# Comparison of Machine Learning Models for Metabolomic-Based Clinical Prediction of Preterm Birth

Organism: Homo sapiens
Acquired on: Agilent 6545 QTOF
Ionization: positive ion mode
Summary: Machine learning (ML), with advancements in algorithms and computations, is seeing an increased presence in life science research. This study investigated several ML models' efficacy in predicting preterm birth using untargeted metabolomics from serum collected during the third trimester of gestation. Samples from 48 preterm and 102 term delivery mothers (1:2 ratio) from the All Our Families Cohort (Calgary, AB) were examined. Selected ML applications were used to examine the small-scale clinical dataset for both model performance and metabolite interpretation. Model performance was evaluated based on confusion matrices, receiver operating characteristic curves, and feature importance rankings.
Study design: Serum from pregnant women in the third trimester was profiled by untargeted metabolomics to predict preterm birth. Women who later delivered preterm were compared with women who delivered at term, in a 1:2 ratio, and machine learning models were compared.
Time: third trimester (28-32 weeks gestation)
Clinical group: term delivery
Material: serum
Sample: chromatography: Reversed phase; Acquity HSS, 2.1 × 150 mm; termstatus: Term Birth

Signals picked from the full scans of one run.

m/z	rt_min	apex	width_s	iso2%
215.106	9.97	9.9e2	4	-
185.588	9.98	2.7e3	4	-
249.183	9.98	1.6e3	6	-
101.950	9.98	1.3e3	19	-
393.157	9.98	1.0e3	4	-
490.310	9.98	4.0e3	11	-
209.117	9.98	1.4e3	3	-
142.976	9.98	1.1e3	18	-
363.156	9.98	1.0e3	4	-
332.221	9.98	9.4e2	4	-
305.208	9.98	7.6e2	11	-
370.257	9.99	2.9e3	4	-
161.096	9.99	1.5e3	4	-
269.137	9.99	1.3e3	3	-
206.101	9.99	1.2e3	4	-
237.111	9.99	9.9e2	3	-
570.353	9.99	9.7e2	4	-
629.396	9.99	9.4e2	13	-
201.975	9.99	7.6e2	17	-
395.202	9.99	1.1e3	5	-
487.832	10.00	1.7e3	12	-
321.166	10.01	2.1e3	4	-
437.213	10.01	1.0e3	4	-
488.333	10.02	9.3e2	12	-
331.187	10.02	4.3e3	7	-
246.623	10.02	2.6e3	4	-
437.209	10.02	1.1e3	3	-
476.273	10.03	4.6e3	4	-
269.208	10.03	1.9e3	10	-
91.007	10.03	1.2e3	22	-
332.190	10.04	8.0e2	7	-
278.144	10.04	7.5e2	5	-
495.291	10.04	1.0e3	4	-
107.966	10.04	7.3e2	17	-
313.234	10.05	1.1e3	8	-
517.335	10.05	7.2e2	6	-
235.167	10.05	7.1e2	4	-
607.382	10.05	1.4e3	14	-
504.307	10.05	8.5e2	3	-
257.150	10.05	8.2e2	3	-
679.458	10.06	5.2e3	10	-
327.193	10.06	9.4e2	9	-
447.270	10.06	8.1e2	5	-
329.207	10.07	4.9e3	3	-
468.297	10.07	4.4e3	13	-
359.218	10.07	3.6e3	3	-
331.223	10.07	1.7e3	4	-
465.819	10.07	1.4e3	15	-
674.502	10.07	8.4e2	11	-
371.218	10.07	2.6e3	3	-
279.194	10.07	1.1e3	4	-
462.304	10.08	7.1e2	7	-
295.643	10.10	1.3e3	6	-
808.474	10.10	7.8e2	4	-
854.549	10.10	7.7e2	4	-
765.986	10.10	4.8e3	3	-
297.146	10.10	3.6e3	6	-
603.297	10.10	2.7e3	6	-
580.290	10.10	2.0e3	6	-
524.298	10.10	1.9e3	4	-
534.292	10.10	1.5e3	5	-
526.301	10.10	1.1e3	4	-
459.246	10.10	9.9e2	5	-
522.795	10.10	8.2e2	5	-
799.979	10.10	8.0e2	4	-
277.631	10.10	7.1e2	6	-
962.591	10.11	2.0e3	4	-
298.144	10.11	1.7e3	6	-
762.977	10.11	1.5e3	3	-
276.633	10.12	1.6e3	6	-
296.145	10.12	1.3e3	6	-
269.642	10.12	7.6e2	6	-
597.279	10.12	1.0e3	8	-
595.254	10.12	7.8e2	6	-
540.320	10.13	2.5e3	9	-
468.263	10.13	1.5e3	7	-
790.994	10.13	1.2e3	3	-
963.594	10.13	8.8e2	4	-
301.640	10.13	8.0e2	6	-
445.311	10.14	1.0e3	7	-
349.058	10.14	7.2e2	5	-
292.654	10.14	3.8e3	6	-
582.892	10.16	7.3e2	13	-
309.181	10.17	5.7e3	4	-
140.068	10.17	3.1e3	5	-
98.984	10.17	3.1e3	4	-
312.228	10.17	1.2e3	4	-
298.176	10.17	8.6e2	4	-
869.578	10.17	8.3e2	13	-
447.273	10.19	1.5e3	6	-
636.435	10.19	1.3e3	11	-
585.370	10.19	1.7e3	13	-
446.786	10.20	2.2e3	11	-
443.806	10.20	1.6e3	11	-
630.476	10.20	8.7e2	10	-
371.218	10.21	5.7e3	3	-
393.187	10.21	7.9e2	4	-
635.432	10.21	5.0e3	10	-
349.161	10.22	1.9e3	4	-
444.307	10.22	8.3e2	11	-
